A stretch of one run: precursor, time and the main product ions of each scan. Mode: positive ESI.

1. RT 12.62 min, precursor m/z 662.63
- >40%: 626.35	644.41
- 10-40%: 314.21	461.29	501.32	627.35	643.42	645.38
- <10%: 296.23	443.27

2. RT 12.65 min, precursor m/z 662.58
- >40%: 626.33	644.37
- 10-40%: 314.20	461.22	627.34	643.40	645.36
- <10%: 296.19	501.25	625.38

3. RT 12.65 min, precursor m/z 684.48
- >40%: 641.37
- 10-40%: 485.32	642.33
- <10%: 413.23	486.32	569.32	611.30	643.40	665.34

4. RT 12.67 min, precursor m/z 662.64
- >40%: 626.36	644.40
- 10-40%: 314.24	461.25	501.31	627.36	643.42	645.36
- <10%: 519.30	625.39

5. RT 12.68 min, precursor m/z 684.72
- >40%: 641.37
- 10-40%: 485.29	642.32
- <10%: 413.28	486.26	569.32	611.32	612.30	643.33

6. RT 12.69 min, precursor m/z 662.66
- >40%: 626.36	644.38
- 10-40%: 314.23	461.31	501.33	627.34	643.38	645.36
- <10%: 519.29	628.34

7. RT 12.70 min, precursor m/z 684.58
- >40%: 641.38
- 10-40%: 485.32	642.32
- <10%: 413.31	486.28	569.25	611.35	612.26	643.31

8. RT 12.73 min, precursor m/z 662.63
- >40%: 626.35	644.39
- 10-40%: 314.25	461.30	627.35	643.42	645.34
- <10%: 296.19	501.29	625.39

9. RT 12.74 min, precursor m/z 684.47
- >40%: 641.37
- 10-40%: 485.29	642.28
- <10%: 413.19	486.31	569.30	611.33	612.33	641.70	643.27

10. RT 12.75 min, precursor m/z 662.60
- >40%: 626.34	644.36
- 10-40%: 314.27	461.31	501.32	627.34	643.37	645.34
- <10%: 296.20	625.36

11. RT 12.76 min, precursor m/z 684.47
- >40%: 641.40	642.32
- 10-40%: 485.29
- <10%: 413.20	486.32	569.34	611.36	612.36	643.32

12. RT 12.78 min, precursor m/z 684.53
- >40%: 641.37	642.32
- 10-40%: 485.26
- <10%: 413.29	486.28	569.32	611.28	612.33	643.32	665.37

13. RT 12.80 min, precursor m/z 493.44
- >40%: 457.34	475.31
- 10-40%: 314.23	458.29	476.28
- <10%: 274.34	292.29	296.29	459.34	477.27

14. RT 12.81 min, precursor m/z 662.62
- >40%: 626.33	644.36
- 10-40%: 314.21	461.28	627.34	643.39	645.37
- <10%: 501.30	625.34	646.40

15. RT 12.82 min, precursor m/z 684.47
- >40%: 641.35
- 10-40%: 485.21	642.33
- <10%: 413.21	569.33	611.30	641.73	643.31

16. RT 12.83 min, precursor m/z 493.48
- >40%: 457.36	475.33
- 10-40%: 314.25	458.32	476.28
- <10%: 274.32	292.30	296.29	459.32	477.32

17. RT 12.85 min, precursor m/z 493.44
- >40%: 457.32	475.36
- 10-40%: 314.22	458.28	476.32
- <10%: 274.32	292.28	315.22	459.31	477.33

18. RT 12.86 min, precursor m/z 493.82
- >40%: 457.35	475.32
- 10-40%: 314.24	458.31	476.26
- <10%: 274.31	292.28	315.21	459.28	477.31

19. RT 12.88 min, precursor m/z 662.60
- >40%: 626.39	644.35
- 10-40%: 314.19	461.29	501.32	625.38	627.38	643.39	645.36
- <10%: 443.29

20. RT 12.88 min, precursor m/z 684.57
- >40%: 641.38
- 10-40%: 485.29	642.33
- <10%: 413.26	486.31	569.29	611.30	612.30	643.34

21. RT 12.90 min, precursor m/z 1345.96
- >40%: 683.41	684.40
- 10-40%: 641.38	1301.63
- <10%: 413.20	485.22	569.38	623.43	641.77	685.18

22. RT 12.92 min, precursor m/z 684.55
- >40%: 641.38	642.31
- 10-40%: 485.31	611.32
- <10%: 413.28	486.30	569.32	612.32	641.68	643.34

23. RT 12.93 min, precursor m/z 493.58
- >40%: 457.34	475.32
- 10-40%: 314.26	458.31	476.25
- <10%: 292.31	296.24	315.20	459.30	477.30

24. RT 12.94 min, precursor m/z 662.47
- >40%: 626.33	644.38
- 10-40%: 314.23	461.26	501.29	627.34	643.39	645.39
- <10%: 296.22	625.35

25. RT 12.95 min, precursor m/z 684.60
- >40%: 641.36
- 10-40%: 485.31	642.31
- <10%: 413.18	486.28	569.33	611.34	612.28	643.31	665.40

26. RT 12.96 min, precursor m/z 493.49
- >40%: 457.33	475.34
- 10-40%: 314.24	458.30	476.30
- <10%: 274.25	292.28	296.27	459.30	477.29

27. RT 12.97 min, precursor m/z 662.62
- >40%: 626.36	644.36
- 10-40%: 314.21	461.25	501.28	627.34	643.42	645.36
- <10%: 625.35	628.32

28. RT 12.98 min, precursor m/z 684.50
- >40%: 641.37
- 10-40%: 485.29	642.32
- <10%: 413.26	486.29	569.30	611.31	612.34	641.73	643.34

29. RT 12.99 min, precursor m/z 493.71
- >40%: 457.32	475.31
- 10-40%: 314.23	458.30	476.29
- <10%: 274.31	292.29	296.23	459.26	477.35

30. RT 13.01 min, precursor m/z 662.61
- >40%: 626.40	644.35
- 10-40%: 314.22	461.29	501.30	625.37	627.32	643.41	645.38
- <10%: 296.22

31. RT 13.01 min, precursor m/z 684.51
- >40%: 641.39
- 10-40%: 485.29	642.31
- <10%: 413.21	486.24	569.34	611.35	612.34	643.32	665.34

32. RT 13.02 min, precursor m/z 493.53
- >40%: 457.35	475.30
- 10-40%: 314.28	458.30	476.27
- <10%: 292.29	296.23	315.27	459.30	477.27

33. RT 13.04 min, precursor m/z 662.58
- >40%: 626.38	644.36
- 10-40%: 314.22	461.30	625.40	627.33	643.40	645.33
- <10%: 296.22	501.36

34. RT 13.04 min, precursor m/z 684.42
- >40%: 641.39
- 10-40%: 485.29	642.30
- <10%: 413.26	486.32	569.35	611.31	612.34	643.33

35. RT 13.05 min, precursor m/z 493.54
- >40%: 457.34	475.31
- 10-40%: 314.28	458.30	476.22
- <10%: 274.34	292.33	296.29	459.33	477.22

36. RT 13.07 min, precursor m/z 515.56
- >40%: 443.25
- 10-40%: 444.21	497.28
- <10%: 314.26	425.28	445.21	498.29

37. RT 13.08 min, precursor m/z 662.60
- >40%: 626.37	644.38
- 10-40%: 314.24	461.31	501.31	627.37	643.41	645.34
- <10%: 625.40	628.37

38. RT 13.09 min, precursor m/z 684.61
- >40%: 641.38
- 10-40%: 485.28	642.30
- <10%: 413.25	486.26	569.30	611.29	612.33	643.32	665.34

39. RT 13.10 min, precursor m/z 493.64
- >40%: 457.34	475.31
- 10-40%: 314.25	458.30	476.27
- <10%: 292.29	296.25	315.25	459.33	477.27

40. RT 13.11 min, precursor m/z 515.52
- >40%: 443.29
- 10-40%: 444.18	497.32
- <10%: 314.27	425.28	426.28	445.21	498.28

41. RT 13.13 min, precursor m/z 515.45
- >40%: 443.25
- 10-40%: 444.20	497.30
- <10%: 314.28	425.25	445.21	498.28

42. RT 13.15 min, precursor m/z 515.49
- >40%: 443.26
- 10-40%: 444.21	497.29
- <10%: 314.27	425.28	445.21	498.33

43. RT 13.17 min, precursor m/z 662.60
- >40%: 626.38	644.37
- 10-40%: 314.23	461.29	501.32	627.37	643.43	645.31
- <10%: 318.20	625.42

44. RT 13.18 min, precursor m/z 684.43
- >40%: 641.39
- 10-40%: 485.28	642.31
- <10%: 413.19	486.27	569.32	611.30	612.33	643.34	665.33

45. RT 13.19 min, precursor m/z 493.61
- >40%: 457.36	475.33
- 10-40%: 314.27	458.31	476.25
- <10%: 274.32	292.35	296.30	459.32	477.31

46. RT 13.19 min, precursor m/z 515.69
- >40%: 443.27
- 10-40%: 444.18	497.27
- <10%: 314.27	425.29	445.28	498.32

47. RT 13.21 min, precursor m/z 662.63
- >40%: 626.37	644.39
- 10-40%: 314.23	461.25	501.27	627.32	643.39	645.34
- <10%: 519.33	625.40

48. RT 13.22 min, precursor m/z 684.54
- >40%: 641.35
- 10-40%: 485.27	611.29	642.31
- <10%: 413.25	486.28	569.27	612.33	641.67	643.36

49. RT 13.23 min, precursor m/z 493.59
- >40%: 457.33	475.31
- 10-40%: 314.25	458.27	476.28
- <10%: 274.27	292.29	296.26	459.28	477.27

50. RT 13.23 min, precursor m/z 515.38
- >40%: 443.27
- 10-40%: 444.22	497.29
- <10%: 314.23	425.27	426.31	445.28	498.29

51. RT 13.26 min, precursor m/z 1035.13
- >40%: 662.41	684.41	685.29	834.64	883.38
- 10-40%: 802.01	834.13	835.01	1015.51	1018.26

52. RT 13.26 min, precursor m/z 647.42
- >40%: 628.33	629.34	630.33
- 10-40%: 318.18	443.27	461.32	462.29	611.36	612.37	627.36

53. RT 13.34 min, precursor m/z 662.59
- >40%: 626.36	644.40
- 10-40%: 314.26	461.30	625.34	627.33	643.41	645.36
- <10%: 501.33	519.31

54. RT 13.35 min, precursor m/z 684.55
- >40%: 641.38
- 10-40%: 485.25	642.31
- <10%: 413.21	486.27	569.34	611.32	612.30	641.65	643.35

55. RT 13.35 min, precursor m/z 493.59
- >40%: 457.37	475.35
- 10-40%: 314.30	458.33	476.29
- <10%: 292.31	457.65	459.33	475.65	477.31

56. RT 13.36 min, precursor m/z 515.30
- >40%: 443.27
- 10-40%: 444.21	497.30
- <10%: 314.27	425.31	426.31	441.33	443.56	445.26	498.29

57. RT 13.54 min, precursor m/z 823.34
- >40%: 502.32	805.10	805.58	814.08	814.59
- 10-40%: 421.34	423.40	503.30	806.04	815.06

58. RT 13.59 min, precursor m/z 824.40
- >40%: 502.33	814.11	814.60
- 10-40%: 423.38	503.34	805.56	806.05	806.48	813.19	815.12

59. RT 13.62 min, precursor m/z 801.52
- >40%: 792.12	792.55
- 10-40%: 423.39	783.59	793.05
- <10%: 424.34	749.60	769.58	784.06	793.52

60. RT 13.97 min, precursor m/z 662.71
- >40%: 626.39	644.36
- 10-40%: 314.26	461.30	501.31	627.34	643.42	645.33
- <10%: 628.41	644.65

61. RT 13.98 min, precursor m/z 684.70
- >40%: 641.36
- 10-40%: 485.31	641.65	642.28
- <10%: 413.21	569.33	611.31	612.34	642.55	643.33

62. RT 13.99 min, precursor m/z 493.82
- >40%: 457.34	475.33
- 10-40%: 314.27	458.30	476.30
- <10%: 259.25	292.32	457.57	459.28	475.57

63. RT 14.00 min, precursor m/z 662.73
- >40%: 626.36	644.37
- 10-40%: 314.26	461.31	627.36	645.34
- <10%: 501.29	625.40	643.45	644.66

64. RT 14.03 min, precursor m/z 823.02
- >40%: 502.33	805.04	805.56	813.08	813.61	814.09	814.57
- 10-40%: 421.35	423.33	806.04

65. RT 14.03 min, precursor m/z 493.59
- >40%: 457.33	475.33
- 10-40%: 314.25	458.32	476.29
- <10%: 259.32	292.30	296.25	459.39	475.57

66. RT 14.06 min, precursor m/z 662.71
- >40%: 626.39	644.35
- 10-40%: 314.24	461.27	627.35	643.38	645.35
- <10%: 501.28	519.34	625.44

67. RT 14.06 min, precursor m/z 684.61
- >40%: 641.38
- 10-40%: 485.31	642.30
- <10%: 413.25	486.29	569.32	611.36	641.68	642.54	643.33

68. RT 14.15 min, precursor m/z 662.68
- >40%: 626.37	644.34
- 10-40%: 314.22	461.24	627.35	643.39	645.36
- <10%: 501.29	628.36	644.62

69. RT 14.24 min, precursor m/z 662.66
- >40%: 626.37	644.37
- 10-40%: 314.21	461.33	501.31	627.34	643.44	645.32
- <10%: 296.26	519.31

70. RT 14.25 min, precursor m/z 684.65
- >40%: 641.37	642.29
- 10-40%: 485.29
- <10%: 413.19	486.33	569.32	611.29	612.33	641.64	643.30

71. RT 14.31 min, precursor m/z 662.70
- >40%: 626.39	644.36
- 10-40%: 314.24	461.31	501.31	627.38	643.41	645.35
- <10%: 519.31	625.41

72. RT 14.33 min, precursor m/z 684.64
- >40%: 641.39
- 10-40%: 485.29	641.66	642.32
- <10%: 413.24	569.33	611.31	642.54	643.30

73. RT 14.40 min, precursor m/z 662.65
- >40%: 626.38	644.37
- 10-40%: 314.25	461.29	627.36	643.41	645.32
- <10%: 318.22	501.31	646.30

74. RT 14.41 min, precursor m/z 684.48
- >40%: 641.38
- 10-40%: 641.65	642.29
- <10%: 485.27	486.29	569.37	611.33	623.33	642.58	643.31

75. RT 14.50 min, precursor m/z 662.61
- >40%: 626.37	644.37
- 10-40%: 314.27	461.28	501.30	627.35	643.41	645.36
- <10%: 296.27	625.41

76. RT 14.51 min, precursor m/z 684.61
- >40%: 641.41	642.33
- 10-40%: 485.30	641.68
- <10%: 413.23	486.24	569.32	611.38	642.59	643.32

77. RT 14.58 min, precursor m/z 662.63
- >40%: 626.39	644.39
- 10-40%: 314.23	461.31	501.27	627.36	643.40	645.35
- <10%: 296.22	644.66

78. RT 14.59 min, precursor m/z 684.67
- >40%: 641.40
- 10-40%: 485.30	641.66	642.31
- <10%: 413.27	486.26	569.38	611.34	642.56	643.33

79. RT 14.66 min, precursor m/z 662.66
- >40%: 626.37	644.34
- 10-40%: 314.24	461.26	627.36	643.40	645.33
- <10%: 501.32	625.42	644.54

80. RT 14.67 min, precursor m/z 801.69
- >40%: 423.35	792.06	792.55
- 10-40%: 424.42	686.46	783.05	783.56	785.66	793.04
- <10%: 790.61

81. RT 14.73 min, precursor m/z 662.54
- >40%: 626.36	644.37
- 10-40%: 314.23	461.27	627.37	643.41	645.34
- <10%: 501.28	625.41	646.36

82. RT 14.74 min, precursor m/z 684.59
- >40%: 641.36	642.29
- 10-40%: 485.27	641.62
- <10%: 413.20	486.29	569.29	611.31	612.38	643.31

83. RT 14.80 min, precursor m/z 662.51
- >40%: 626.39	644.37
- 10-40%: 314.24	461.31	627.35	643.43	645.33
- <10%: 296.27	501.34	644.64

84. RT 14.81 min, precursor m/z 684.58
- >40%: 641.39
- 10-40%: 641.67	642.31
- <10%: 413.26	485.29	486.29	569.29	611.35	642.58	643.33

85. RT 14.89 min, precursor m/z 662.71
- >40%: 626.33	644.37
- 10-40%: 314.22	461.24	501.32	627.34	643.41	645.32
- <10%: 625.40	628.34

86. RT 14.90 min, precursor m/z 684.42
- >40%: 641.39
- 10-40%: 641.66	642.32
- <10%: 413.23	485.34	486.27	569.30	611.35	642.55	643.33

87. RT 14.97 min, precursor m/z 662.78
- >40%: 626.36	644.36
- 10-40%: 314.21	461.28	627.35	643.42	644.59	645.32
- <10%: 501.34	625.39

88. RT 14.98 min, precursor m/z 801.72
- >40%: 423.36	792.08	792.57
- 10-40%: 424.35	793.04	793.57
- <10%: 686.47	749.57	783.53	785.58

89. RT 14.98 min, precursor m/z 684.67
- >40%: 641.38
- 10-40%: 641.65	642.30
- <10%: 413.23	485.30	486.28	569.31	611.34	642.58	643.37

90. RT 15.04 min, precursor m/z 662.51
- >40%: 626.38	644.37
- 10-40%: 314.24	461.30	501.30	627.35	643.41	645.32
- <10%: 625.37	644.65

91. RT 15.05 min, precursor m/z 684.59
- >40%: 641.39
- 10-40%: 641.66	642.30	643.33
- <10%: 413.26	485.28	569.31	611.36	612.30	642.59

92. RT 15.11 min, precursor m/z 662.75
- >40%: 626.36	644.39
- 10-40%: 314.24	461.29	501.34	627.36	643.43	645.32
- <10%: 625.40	628.37

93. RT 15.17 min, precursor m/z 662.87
- >40%: 626.36	644.38
- 10-40%: 314.22	461.28	501.33	627.36	643.41	645.34
- <10%: 519.40	625.40

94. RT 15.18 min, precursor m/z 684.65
- >40%: 641.38	642.31
- 10-40%: 485.28	641.66
- <10%: 413.23	486.30	569.27	570.25	611.29	643.32

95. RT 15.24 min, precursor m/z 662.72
- >40%: 626.37	644.37
- 10-40%: 314.28	461.28	501.31	627.35	643.38	645.35
- <10%: 296.23	625.41

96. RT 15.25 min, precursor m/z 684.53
- >40%: 641.39	642.32
- 10-40%: 641.67
- <10%: 413.21	485.27	486.28	569.35	611.35	612.38	643.35

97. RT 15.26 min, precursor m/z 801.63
- >40%: 792.08	792.56
- 10-40%: 423.35	424.35	783.08	790.54	791.07	793.07
- <10%: 686.51	783.56

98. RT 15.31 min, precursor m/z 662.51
- >40%: 626.36	644.38
- 10-40%: 314.25	461.26	627.34	643.40	645.36
- <10%: 501.32	519.35	628.36

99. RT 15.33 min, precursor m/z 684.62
- >40%: 641.38
- 10-40%: 641.68	642.30
- <10%: 413.23	485.31	486.29	569.31	611.36	642.54	643.32

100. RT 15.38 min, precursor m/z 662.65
- >40%: 626.34	644.39
- 10-40%: 314.24	461.27	501.26	627.34	645.38
- <10%: 318.29	643.42	646.39

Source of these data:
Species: Actinobacteria
MS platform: amaZon ETD
Preparation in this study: 1 L cultures in IPS-2 medium extracted with EtOAc or BuOH; 100 ug analysed by LC-MS/MS on amaZon ETD ion trap.
This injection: extract: ethyl acetate; method: amaZon ETD ion trap; strain: CNQ027; medium: IPS-2
Data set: actinomycete CNQ796, CNQ027, CNP993, CNP994, CNT335, CNX449, CNX657 extracts
MassIVE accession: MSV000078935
